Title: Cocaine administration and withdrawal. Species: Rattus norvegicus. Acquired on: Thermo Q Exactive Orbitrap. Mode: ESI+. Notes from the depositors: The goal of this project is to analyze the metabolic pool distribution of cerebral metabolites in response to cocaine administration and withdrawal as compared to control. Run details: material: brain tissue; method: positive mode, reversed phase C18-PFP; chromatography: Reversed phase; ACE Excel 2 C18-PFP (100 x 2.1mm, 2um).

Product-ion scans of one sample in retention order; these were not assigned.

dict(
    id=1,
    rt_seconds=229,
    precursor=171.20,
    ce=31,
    msms=[(72.09, 12), (89.08, 100)]
)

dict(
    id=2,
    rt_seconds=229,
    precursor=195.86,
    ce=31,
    msms=[(151.09, 5), (163.17, 15), (163.99, 100), (166.94, 4), (177.08, 12), (178.07, 14), (179.03, 5)]
)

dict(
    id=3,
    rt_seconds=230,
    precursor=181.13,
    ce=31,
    msms=[(133.15, 59), (134.14, 100), (135.10, 22), (149.07, 30), (162.09, 4), (163.07, 6)]
)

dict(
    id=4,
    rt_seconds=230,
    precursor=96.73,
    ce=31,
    msms=[(55.09, 46), (68.36, 10), (69.19, 49), (78.53, 7), (79.21, 100), (81.29, 6), (97.12, 13)]
)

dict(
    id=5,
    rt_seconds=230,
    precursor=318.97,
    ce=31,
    msms=[(151.15, 8), (167.15, 11), (188.20, 11), (246.32, 6), (259.31, 5), (263.10, 4), (271.18, 6), (272.19, 42), (273.13, 19), (274.41, 4), (275.17, 4), (276.07, 4), (285.48, 4), (286.25, 5), (287.11, 8), (288.31, 10), (290.10, 8), (299.19, 9), (300.16, 100), (301.18, 43), (302.20, 6), (303.37, 6)]
)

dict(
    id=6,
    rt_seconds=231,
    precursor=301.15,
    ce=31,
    msms=[(133.17, 69), (134.10, 100), (271.17, 13)]
)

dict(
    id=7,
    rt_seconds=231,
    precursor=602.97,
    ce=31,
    msms=[(272.22, 9), (300.18, 8), (301.19, 68), (302.11, 100), (303.12, 50), (305.29, 6), (330.11, 5), (331.06, 5), (434.29, 11), (435.36, 15), (436.37, 7), (439.54, 4), (469.14, 6), (491.34, 4), (531.29, 5), (556.17, 6), (557.18, 6), (572.83, 24), (583.34, 5), (584.27, 5), (585.21, 17), (586.33, 5)]
)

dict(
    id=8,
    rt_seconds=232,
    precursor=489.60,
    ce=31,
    msms=[(221.09, 5), (229.64, 10), (251.54, 15), (273.57, 17), (295.68, 11), (317.52, 5), (427.93, 5), (436.85, 10), (458.92, 9), (471.73, 10), (472.35, 100), (480.69, 32)]
)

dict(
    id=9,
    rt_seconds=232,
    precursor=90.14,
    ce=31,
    msms=[(57.18, 6), (61.16, 28), (61.94, 100), (72.10, 87)]
)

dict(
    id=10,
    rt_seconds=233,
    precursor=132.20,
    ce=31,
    msms=[(86.11, 100)]
)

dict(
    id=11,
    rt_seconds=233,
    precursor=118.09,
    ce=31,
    msms=[(72.08, 100)]
)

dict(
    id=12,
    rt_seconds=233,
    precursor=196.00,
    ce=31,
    msms=[(149.14, 4), (150.13, 34), (163.27, 23), (163.98, 100), (177.10, 4)]
)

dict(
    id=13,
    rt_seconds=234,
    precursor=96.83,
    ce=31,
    msms=[(55.20, 51), (67.53, 8), (69.12, 77), (79.08, 100), (97.19, 9)]
)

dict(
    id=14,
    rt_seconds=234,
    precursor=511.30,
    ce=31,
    msms=[(177.12, 5), (207.61, 5), (221.12, 8), (229.57, 10), (243.00, 5), (251.54, 18), (265.15, 5), (273.50, 16), (295.47, 11), (317.60, 6), (339.56, 5), (458.77, 14), (480.68, 9), (494.27, 100), (502.69, 6)]
)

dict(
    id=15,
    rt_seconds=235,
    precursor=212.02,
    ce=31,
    msms=[(105.06, 7), (110.85, 9), (149.15, 44), (150.22, 9), (151.24, 11), (155.21, 7), (165.16, 14), (166.06, 18), (167.10, 15), (169.16, 13), (175.17, 15), (176.04, 8), (177.08, 19), (179.00, 24), (180.00, 12), (181.04, 8), (183.18, 26), (184.10, 7), (185.06, 9), (193.10, 100), (194.06, 69), (195.03, 38)]
)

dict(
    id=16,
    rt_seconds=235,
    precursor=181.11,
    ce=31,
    msms=[(133.09, 58), (134.12, 100), (135.11, 21), (149.05, 25), (163.10, 7)]
)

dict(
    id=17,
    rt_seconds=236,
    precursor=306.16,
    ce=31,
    msms=[(201.08, 5), (228.18, 5), (242.10, 4), (260.14, 9), (288.09, 100), (289.14, 8)]
)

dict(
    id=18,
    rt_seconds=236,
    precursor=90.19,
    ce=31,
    msms=[(60.07, 8), (60.75, 8), (61.57, 68), (62.20, 62), (72.09, 100), (90.00, 9)]
)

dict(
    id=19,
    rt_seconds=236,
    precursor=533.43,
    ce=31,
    msms=[(177.09, 7), (207.53, 8), (221.08, 10), (229.57, 14), (243.06, 7), (251.57, 18), (265.10, 7), (273.55, 24), (295.44, 16), (309.10, 4), (317.53, 7), (339.65, 5), (361.34, 6), (471.72, 7), (480.84, 19), (502.83, 19), (516.11, 100), (516.71, 26), (524.69, 7)]
)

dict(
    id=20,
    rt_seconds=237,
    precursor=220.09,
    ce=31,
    msms=[(126.17, 5), (201.19, 7), (202.31, 31), (203.09, 100)]
)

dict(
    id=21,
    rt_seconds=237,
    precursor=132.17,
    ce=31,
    msms=[(86.13, 100)]
)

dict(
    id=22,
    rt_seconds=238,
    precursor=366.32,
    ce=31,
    msms=[(264.24, 9), (292.19, 5), (293.25, 7), (305.25, 5), (320.29, 100), (321.28, 21), (322.30, 8)]
)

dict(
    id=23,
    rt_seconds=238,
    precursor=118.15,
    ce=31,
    msms=[(72.10, 100)]
)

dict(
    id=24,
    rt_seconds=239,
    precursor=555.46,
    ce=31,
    msms=[(177.08, 7), (199.10, 4), (207.55, 5), (221.11, 13), (229.47, 14), (243.02, 8), (251.59, 15), (265.06, 7), (273.56, 18), (295.71, 16), (309.11, 5), (317.64, 9), (339.46, 5), (353.01, 4), (493.85, 9), (502.88, 19), (524.90, 20), (537.57, 6), (538.31, 100)]
)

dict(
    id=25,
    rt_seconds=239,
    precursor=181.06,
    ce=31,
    msms=[(133.07, 62), (134.08, 100), (135.11, 23), (148.94, 38), (162.03, 4), (163.12, 9)]
)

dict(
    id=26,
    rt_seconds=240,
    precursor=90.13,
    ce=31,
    msms=[(61.34, 61), (62.03, 89), (72.09, 100), (73.23, 6)]
)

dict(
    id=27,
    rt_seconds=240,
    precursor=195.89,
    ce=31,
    msms=[(150.10, 4), (163.30, 26), (163.97, 100), (177.06, 8), (178.07, 8)]
)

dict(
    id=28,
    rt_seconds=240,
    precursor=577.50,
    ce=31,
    msms=[(177.15, 9), (199.14, 6), (207.56, 7), (221.11, 25), (229.57, 20), (242.95, 9), (251.67, 26), (265.25, 10), (273.45, 28), (295.39, 21), (308.98, 8), (317.51, 11), (339.41, 9), (353.09, 8), (361.57, 6), (427.65, 7), (493.60, 6), (515.86, 16), (524.85, 25), (546.97, 26), (560.11, 100), (560.73, 36)]
)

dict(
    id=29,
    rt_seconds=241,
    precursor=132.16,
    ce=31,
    msms=[(86.13, 100)]
)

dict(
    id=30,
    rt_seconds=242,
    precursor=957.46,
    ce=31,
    msms=[(537.99, 56), (636.95, 73), (738.81, 24), (798.85, 30), (825.49, 36), (863.40, 22), (877.34, 31), (888.25, 29), (898.06, 41), (901.03, 46), (907.36, 35), (912.06, 56), (924.12, 23), (927.86, 35), (929.48, 46), (931.97, 100), (933.59, 40), (937.80, 48), (938.53, 58), (940.78, 24), (943.73, 40), (945.22, 27)]
)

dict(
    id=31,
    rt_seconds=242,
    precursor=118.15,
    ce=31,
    msms=[(72.13, 100)]
)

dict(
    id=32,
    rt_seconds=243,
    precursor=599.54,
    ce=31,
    msms=[(177.04, 10), (199.12, 9), (207.56, 7), (221.07, 22), (229.57, 21), (243.00, 10), (251.59, 24), (265.07, 13), (273.56, 29), (295.59, 18), (309.02, 9), (317.53, 12), (353.11, 7), (361.28, 7), (427.35, 6), (538.25, 9), (546.82, 28), (568.70, 29), (569.36, 10), (581.55, 14), (582.22, 100), (582.84, 29)]
)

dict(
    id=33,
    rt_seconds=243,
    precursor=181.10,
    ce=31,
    msms=[(133.15, 64), (134.11, 100), (135.11, 22), (149.07, 23), (163.07, 6)]
)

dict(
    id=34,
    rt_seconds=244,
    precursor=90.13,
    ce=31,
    msms=[(61.13, 16), (61.98, 91), (72.11, 100)]
)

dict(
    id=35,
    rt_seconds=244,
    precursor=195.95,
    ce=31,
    msms=[(134.15, 100), (135.11, 55), (136.14, 8), (163.97, 30)]
)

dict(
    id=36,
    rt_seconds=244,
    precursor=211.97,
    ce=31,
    msms=[(149.00, 5), (151.15, 5), (179.00, 4), (193.12, 15), (194.25, 8), (195.09, 100)]
)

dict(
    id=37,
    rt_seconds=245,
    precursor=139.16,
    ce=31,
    msms=[(69.07, 100), (83.13, 11), (95.16, 6), (97.10, 5), (107.02, 4), (121.10, 36), (139.12, 5)]
)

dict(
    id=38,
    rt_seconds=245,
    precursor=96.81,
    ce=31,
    msms=[(55.16, 54), (67.36, 8), (68.20, 16), (69.17, 75), (79.16, 100)]
)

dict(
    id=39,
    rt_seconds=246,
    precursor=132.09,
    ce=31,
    msms=[(86.13, 100)]
)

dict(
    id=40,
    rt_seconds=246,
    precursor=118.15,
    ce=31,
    msms=[(72.14, 100)]
)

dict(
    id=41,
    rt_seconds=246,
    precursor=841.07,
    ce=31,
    msms=[(537.90, 82), (538.56, 35), (579.17, 20), (624.42, 9), (628.15, 29), (637.05, 100), (637.91, 7), (689.33, 6), (690.29, 11), (693.59, 28), (707.22, 51), (708.27, 18), (723.45, 11), (739.37, 7), (753.26, 11), (754.06, 6), (771.67, 6), (815.23, 7), (823.08, 7), (826.15, 7), (828.67, 30), (829.37, 20)]
)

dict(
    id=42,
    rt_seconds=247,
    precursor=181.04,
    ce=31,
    msms=[(133.15, 63), (134.13, 100), (135.11, 21), (148.96, 32), (161.99, 4), (163.07, 7)]
)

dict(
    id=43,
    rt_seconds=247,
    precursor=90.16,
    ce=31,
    msms=[(60.71, 10), (61.55, 62), (62.15, 68), (72.09, 100), (73.22, 5), (90.15, 8)]
)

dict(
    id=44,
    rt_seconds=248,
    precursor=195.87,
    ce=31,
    msms=[(134.14, 21), (135.13, 10), (163.89, 100), (177.10, 6), (178.08, 6)]
)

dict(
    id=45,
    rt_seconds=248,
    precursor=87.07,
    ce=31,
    msms=[(69.17, 100)]
)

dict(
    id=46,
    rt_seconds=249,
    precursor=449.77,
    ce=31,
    msms=[(404.32, 7), (438.23, 100)]
)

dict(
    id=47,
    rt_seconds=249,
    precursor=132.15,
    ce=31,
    msms=[(86.12, 100)]
)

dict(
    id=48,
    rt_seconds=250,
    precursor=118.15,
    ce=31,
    msms=[(72.13, 100)]
)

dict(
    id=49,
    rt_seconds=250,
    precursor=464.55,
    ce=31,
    msms=[(452.95, 100)]
)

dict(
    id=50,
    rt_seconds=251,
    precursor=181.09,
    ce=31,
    msms=[(133.17, 63), (134.15, 100), (135.11, 24), (148.95, 37), (162.00, 4), (163.07, 7)]
)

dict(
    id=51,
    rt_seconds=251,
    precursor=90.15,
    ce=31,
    msms=[(60.23, 7), (61.09, 17), (61.97, 100), (72.11, 77)]
)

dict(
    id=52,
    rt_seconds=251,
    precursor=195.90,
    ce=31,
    msms=[(163.93, 100), (177.11, 4), (178.04, 6)]
)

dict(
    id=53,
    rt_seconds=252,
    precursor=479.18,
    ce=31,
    msms=[(467.66, 100)]
)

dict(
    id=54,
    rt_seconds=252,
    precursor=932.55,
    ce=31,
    msms=[(537.99, 20), (579.25, 4), (636.99, 31), (707.18, 16), (738.59, 44), (759.39, 4), (795.14, 11), (818.25, 5), (858.74, 38), (864.56, 100)]
)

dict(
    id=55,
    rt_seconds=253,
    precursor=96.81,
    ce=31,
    msms=[(55.07, 100), (67.12, 21), (68.20, 7), (69.18, 80), (78.52, 15), (79.20, 100)]
)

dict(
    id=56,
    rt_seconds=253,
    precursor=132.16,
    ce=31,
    msms=[(86.25, 100)]
)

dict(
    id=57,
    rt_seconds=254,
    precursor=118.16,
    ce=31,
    msms=[(72.10, 100)]
)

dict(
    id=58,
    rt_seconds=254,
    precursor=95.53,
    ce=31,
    msms=[(63.07, 54), (67.22, 100), (68.26, 70), (81.04, 15), (95.30, 15)]
)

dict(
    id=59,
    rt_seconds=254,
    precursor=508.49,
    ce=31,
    msms=[(496.96, 100)]
)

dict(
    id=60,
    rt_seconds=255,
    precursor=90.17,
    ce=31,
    msms=[(60.44, 4), (61.48, 66), (62.15, 66), (72.11, 100), (73.23, 6), (90.09, 6)]
)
